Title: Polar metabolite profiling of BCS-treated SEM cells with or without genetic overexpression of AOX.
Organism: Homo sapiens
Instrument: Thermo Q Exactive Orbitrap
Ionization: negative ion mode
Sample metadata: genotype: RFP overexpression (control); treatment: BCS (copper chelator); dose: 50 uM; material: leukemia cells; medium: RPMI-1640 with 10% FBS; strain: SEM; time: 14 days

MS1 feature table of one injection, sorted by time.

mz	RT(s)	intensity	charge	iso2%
258.092	345	2.8e5	-	-
368.010	345	2.4e5	-	-
166.015	345	2.0e5	-	-
249.150	345	1.5e5	-	-
237.124	346	2.7e5	-	-
75.009	346	7.7e5	-	-
813.926	346	4.8e5	-	-
165.997	346	4.6e5	-	-
93.034	346	3.7e5	-	-
625.951	346	2.9e5	-	-
185.987	346	2.8e5	-	-
288.917	346	2.8e5	-	-
227.202	346	2.4e5	-	-
226.018	346	2.2e5	-	-
239.060	346	2.1e5	-	-
271.035	346	1.9e5	-	-
371.066	346	1.6e5	-	-
242.176	346	1.3e5	-	-
244.007	346	8.3e4	-	-
182.995	348	6.2e5	-	-
144.030	348	4.8e5	-	-
166.054	348	4.0e5	-	-
183.987	348	4.0e5	-	-
74.991	348	2.1e5	-	-
161.009	348	2.0e5	-	-
350.993	348	1.9e5	-	-
281.248	348	1.9e5	-	-
322.981	348	1.8e5	-	-
241.217	348	1.3e5	-	-
274.000	349	9.4e5	-	-
125.047	349	5.7e5	-	-
284.268	349	2.8e5	-	-
339.200	349	1.6e5	-	-
170.009	349	1.4e5	-	-
269.249	349	6.8e4	-	-
417.949	350	7.1e4	-	-
87.045	351	2.9e5	-	-
114.020	351	2.5e5	-	-
84.332	351	1.9e5	-	-
212.002	351	1.5e5	-	-
383.969	351	1.3e5	-	-
297.154	351	1.2e5	-	-
277.944	351	9.7e4	-	-
293.996	351	9.0e4	-	-
381.989	352	2.6e5	-	-
136.040	352	2.0e5	-	-
382.982	352	2.0e5	-	-
95.980	352	1.4e5	-	-
250.144	352	8.3e4	-	-
257.239	352	6.6e4	-	-
298.047	353	1.4e5	-	-
185.155	353	1.1e5	-	-
87.009	355	1.2e6	-	-
84.332	355	1.9e5	-	-
158.127	355	1.3e5	-	-
137.036	355	1.3e5	-	-
124.018	355	1.0e5	-	-
261.062	355	8.0e4	-	-
408.046	356	1.2e6	-	-
289.037	356	1.1e6	-	-
232.974	356	8.4e5	-	-
231.982	356	7.9e5	-	-
351.978	356	6.7e5	-	-
260.987	356	6.3e5	-	-
233.981	356	6.3e5	-	-
423.059	356	6.0e5	-	-
106.996	356	5.7e5	-	-
599.019	356	5.0e5	-	-
395.176	356	4.6e5	-	-
220.179	356	3.4e5	-	-
425.003	356	3.1e5	-	-
174.984	356	2.7e5	-	-
108.003	356	2.5e5	-	-
94.996	356	2.3e5	-	-
411.047	356	2.2e5	-	-
307.047	356	1.9e5	-	-
277.021	356	1.2e5	-	-
422.062	356	1.2e5	-	-
291.007	356	9.3e4	-	-
417.949	356	8.3e4	-	-
367.991	356	6.6e4	-	-
780.952	358	3.1e5	-	-
172.024	358	2.5e5	-	-
226.012	358	2.3e5	-	-
209.003	358	1.5e5	-	-
96.970	358	1.4e5	-	-
402.060	358	9.4e4	-	-
261.150	358	8.0e4	-	-
71.014	359	9.5e5	-	-
418.043	359	3.1e5	-	-
129.056	359	2.1e5	-	-
217.016	359	1.8e5	-	-
369.008	359	1.6e5	-	-
119.035	359	1.6e5	-	-
487.021	359	9.8e4	-	-
392.036	361	1.4e6	-	-
395.184	361	1.5e5	-	-
101.024	361	1.3e6	-	-
199.170	361	4.1e5	-	-
311.169	361	3.3e5	-	-
110.025	361	2.7e5	-	-
349.030	361	2.5e5	-	-
145.003	361	2.2e5	-	-
509.033	361	1.8e5	-	-
84.009	361	1.5e5	-	-
222.982	361	1.4e5	-	-
128.980	361	1.3e5	-	-
374.026	361	1.2e5	-	-
400.033	361	1.1e5	-	-
313.004	361	1.1e5	-	-
241.020	361	1.1e5	-	-
170.009	361	9.9e4	-	-
303.974	362	1.3e6	-	-
426.937	362	9.6e5	1	14
261.980	362	8.0e5	-	-
232.974	362	7.4e5	-	-
394.987	362	7.2e5	-	-
115.004	362	7.2e5	-	-
139.989	362	6.7e5	-	-
233.982	362	5.9e5	1	-
395.170	362	5.8e5	-	-
599.019	362	3.5e5	-	-
245.982	362	3.0e5	-	-
415.009	362	2.5e5	-	-
381.079	362	2.4e5	-	-
263.041	362	2.4e5	-	-
308.989	362	2.4e5	-	-
103.004	362	1.9e5	-	-
346.042	362	1.9e5	-	-
278.982	362	1.6e5	-	-
98.025	362	1.5e5	-	-
281.051	362	1.1e5	-	-
585.983	362	9.0e4	-	-
355.011	362	7.3e4	-	-
373.022	363	5.4e5	-	-
405.048	363	1.7e5	-	-
306.949	363	9.3e4	-	-
219.015	364	4.3e5	-	-
118.014	364	3.0e5	-	-
205.035	364	2.9e5	-	-
72.993	364	2.6e5	-	-
100.004	364	2.4e5	-	-
382.063	364	2.4e5	-	-
422.003	364	2.4e5	-	-
162.041	364	1.3e5	-	-
235.026	364	1.3e5	-	-
103.040	364	1.2e5	-	-
626.955	364	1.0e5	-	-
558.025	364	9.2e4	-	-
384.098	364	8.5e4	-	-
503.195	364	8.1e4	-	-
384.050	365	5.2e5	-	-
390.049	365	6.1e5	-	-
127.004	365	5.3e5	-	-
112.012	365	4.8e5	-	-
229.977	365	3.9e5	-	-
393.037	365	3.6e5	-	-
161.009	365	3.1e5	-	-
171.103	365	2.7e5	-	-
123.009	365	2.4e5	-	-
275.039	365	2.1e5	-	-
583.061	365	1.6e5	-	-
112.004	365	1.5e5	-	-
141.019	365	1.5e5	-	-
303.036	365	1.0e5	-	-
80.779	365	1.0e5	-	-
265.148	365	9.7e4	-	-
565.052	365	8.4e4	-	-
312.172	365	7.1e4	-	-
407.028	366	2.7e5	-	-
372.026	366	1.7e5	-	-
401.057	367	1.1e6	1	-
208.986	367	8.3e5	-	-
124.988	367	7.4e5	-	-
189.004	367	6.5e5	-	-
228.993	367	5.4e5	-	-
129.024	367	3.6e5	-	-
175.013	367	3.4e5	-	-
172.025	367	3.0e5	-	-
226.018	367	2.9e5	-	-
233.155	367	2.6e5	-	-
564.021	367	2.6e5	-	-
218.031	367	2.3e5	-	-
88.988	367	2.2e5	-	-
287.005	367	2.0e5	-	-
419.068	367	1.9e5	-	-
200.020	367	1.7e5	-	-
608.975	367	1.5e5	-	-
156.030	367	1.5e5	-	-
271.035	367	1.4e5	-	-
128.981	367	1.4e5	-	-
385.051	367	1.3e5	-	-
196.040	367	1.3e5	-	-
294.179	367	1.2e5	-	-
605.004	367	1.1e5	-	-
220.007	367	8.8e4	-	-
362.812	367	8.6e4	-	-
366.057	367	8.6e4	-	-
403.993	367	8.1e4	-	-
84.444	367	6.1e4	-	-
321.046	368	3.6e5	-	-
73.029	368	3.2e5	-	-
210.983	368	3.1e5	-	-
527.043	368	2.4e5	1	-
395.174	368	1.9e5	-	-
228.001	368	1.4e5	-	-
185.969	368	1.2e5	-	-
149.034	368	1.2e5	-	-
269.249	368	1.2e5	-	-
469.010	368	1.1e5	-	-
435.958	368	1.0e5	-	-
517.212	368	9.8e4	-	-
574.035	368	9.4e4	-	-
129.030	368	9.2e4	-	-
196.979	368	8.9e4	-	-
101.061	370	3.0e5	-	-
137.036	370	1.5e5	-	-
166.044	370	1.5e5	-	-
129.058	370	1.3e5	-	-
133.014	370	1.2e5	-	-
281.015	370	1.1e5	-	-
131.071	370	9.9e4	-	-
159.066	370	9.0e4	-	-
191.090	370	8.2e4	-	-
251.017	370	6.4e4	-	-
157.123	371	1.1e6	-	-
154.014	371	3.2e5	-	-
573.031	371	3.1e5	-	-
260.981	371	1.8e5	-	-
214.009	371	1.4e5	-	-
139.005	371	1.3e5	-	-
487.020	371	1.2e5	-	-
146.025	371	1.0e5	-	-
216.030	371	9.0e4	-	-
257.239	371	8.3e4	-	-
101.013	371	7.6e4	-	-
136.101	371	7.0e4	-	-
326.189	371	5.9e4	-	-
389.052	372	1.6e5	-	-
143.071	373	1.8e5	-	-
197.977	373	1.5e5	-	-
156.001	373	9.8e4	-	-
185.082	373	9.4e4	-	-
290.040	373	9.0e4	-	-
351.959	373	7.5e4	-	-
426.057	373	7.3e4	-	-
198.060	373	6.6e4	-	-
261.010	374	2.6e5	-	-
241.217	374	1.3e5	-	-
111.020	374	1.2e5	-	-
235.027	374	8.5e4	-	-
399.039	374	6.4e4	-	-
337.012	376	1.2e6	-	-
780.952	376	3.2e5	-	-
236.005	376	2.5e5	-	-
200.020	376	1.3e5	-	-
116.035	376	9.3e4	-	-
367.990	376	9.1e4	-	-
255.019	376	7.8e4	-	-
362.805	376	6.8e4	-	-
129.014	377	1.4e5	-	-
699.021	377	1.4e5	-	-
119.035	377	1.3e5	-	-
198.986	377	1.3e5	-	-
269.212	377	9.1e4	-	-
291.008	377	8.7e4	-	-
363.175	377	8.1e4	-	-
80.891	377	6.7e4	-	-
254.015	379	9.0e5	-	-
577.003	379	1.5e5	-	-
84.332	379	1.4e5	-	-
191.011	379	1.2e5	-	-
185.118	379	8.7e4	-	-
406.031	379	8.1e4	-	-
274.889	379	7.2e4	-	-
422.063	379	6.5e4	-	-
185.082	380	1.0e5	-	-
250.145	380	1.0e5	-	-
335.043	380	8.0e4	-	-
275.134	380	7.8e4	-	-
181.012	380	7.7e4	-	-
405.028	380	6.5e4	-	-
385.979	380	6.2e4	-	-
264.160	382	1.5e5	-	-
166.015	382	1.4e5	-	-
118.030	382	8.7e4	-	-
248.002	382	8.6e4	-	-
96.009	382	6.3e4	-	-
317.043	382	6.0e4	-	-
269.249	383	5.9e4	-	-
728.995	383	9.1e5	-	-
198.986	383	1.1e5	-	-
213.186	383	6.0e4	-	-
247.011	384	1.5e5	-	-
362.956	384	1.3e5	-	-
203.083	385	3.8e5	1	-
71.014	385	3.8e5	-	-
338.015	385	1.9e5	-	-
131.035	385	1.4e5	-	-
216.030	385	8.5e4	-	-
152.035	385	8.4e4	-	-
177.092	385	8.1e4	-	-
90.750	385	6.8e4	-	-
274.988	386	1.1e5	-	-
335.059	386	6.2e4	-	-
154.058	386	5.9e5	-	-
148.044	386	2.3e5	-	-
337.022	386	2.1e5	-	-
183.987	386	1.2e5	-	-
80.891	386	7.7e4	-	-
113.024	386	7.3e4	-	-
287.923	386	6.9e4	-	-
721.001	386	6.9e4	-	-
557.023	387	2.9e5	-	-
595.979	387	5.9e4	-	-
217.020	388	9.6e5	-	-
352.015	388	4.0e5	-	-
748.981	388	4.0e5	-	-
197.978	388	1.5e5	-	-
158.127	388	1.2e5	-	-
802.932	388	9.1e4	-	-
200.986	388	7.8e4	-	-
715.015	388	7.7e4	-	-
112.004	388	6.3e4	-	-
394.912	389	4.6e5	-	-
425.004	389	2.5e5	-	-
276.987	389	2.3e5	-	-
398.958	389	2.0e5	-	-
394.758	389	1.7e5	-	-
426.071	389	1.5e5	-	-
303.975	389	1.4e5	-	-
261.980	389	1.0e5	-	-
369.003	389	9.1e4	-	-
116.035	389	6.6e4	-	-
209.003	390	1.2e5	-	-
561.988	390	9.1e4	-	-
322.980	390	8.3e4	-	-
131.071	390	7.4e4	-	-
539.010	392	1.1e5	-	-
275.043	392	1.0e5	-	-
553.003	392	9.6e5	-	-
246.019	392	3.4e5	-	-
80.780	392	2.6e5	-	-
278.012	392	2.0e5	-	-
169.087	392	1.2e5	-	-
255.019	392	8.5e4	-	-
103.040	392	7.6e4	-	-
127.076	392	7.0e4	-	-
173.082	392	6.4e4	-	-
245.038	392	6.0e4	-	-
790.942	393	1.3e6	-	-
122.991	393	4.2e5	-	-
792.939	393	3.0e5	-	-
425.988	393	2.0e5	-	-
363.017	393	1.8e5	-	-
197.996	393	1.5e5	-	-
320.063	393	1.4e5	-	-
151.981	393	1.3e5	-	-
218.024	393	1.1e5	-	-
206.031	393	9.2e4	-	-
274.893	393	7.3e4	-	-
146.046	393	7.0e4	-	-
233.015	393	6.9e4	-	-
782.950	393	6.8e4	-	-
293.997	393	6.1e4	-	-
231.992	395	8.7e5	-	-
594.980	395	4.0e5	-	-
416.947	395	4.0e5	-	-
460.903	395	3.5e5	-	-
426.069	395	3.3e5	-	-
425.003	395	3.3e5	-	-
364.052	395	3.2e5	-	-
382.064	395	2.0e5	-	-
625.952	395	1.9e5	-	-
584.977	395	1.8e5	-	-
423.059	395	1.7e5	-	-
406.994	395	1.6e5	-	-
302.052	395	1.4e5	-	-
277.944	395	1.2e5	-	-
199.134	395	6.6e4	-	-
146.018	395	6.6e4	-	-
249.150	395	6.5e4	-	-
802.934	395	6.5e4	-	-
116.080	395	6.5e4	-	-
87.009	396	8.8e5	-	-
729.997	396	2.9e5	-	-
554.008	396	2.5e5	-	-
185.987	396	9.2e4	-	-
100.004	396	7.5e4	-	-
574.082	396	6.8e4	-	-
303.045	396	6.2e4	-	-
277.181	396	6.1e4	-	-
363.031	398	1.1e5	-	-
770.962	398	1.6e5	-	-
721.001	398	9.7e4	-	-
199.098	398	7.9e4	-	-
750.979	398	7.8e4	-	-
118.030	398	6.4e4	-	-
118.041	398	6.2e4	-	-
518.016	398	6.1e4	-	-
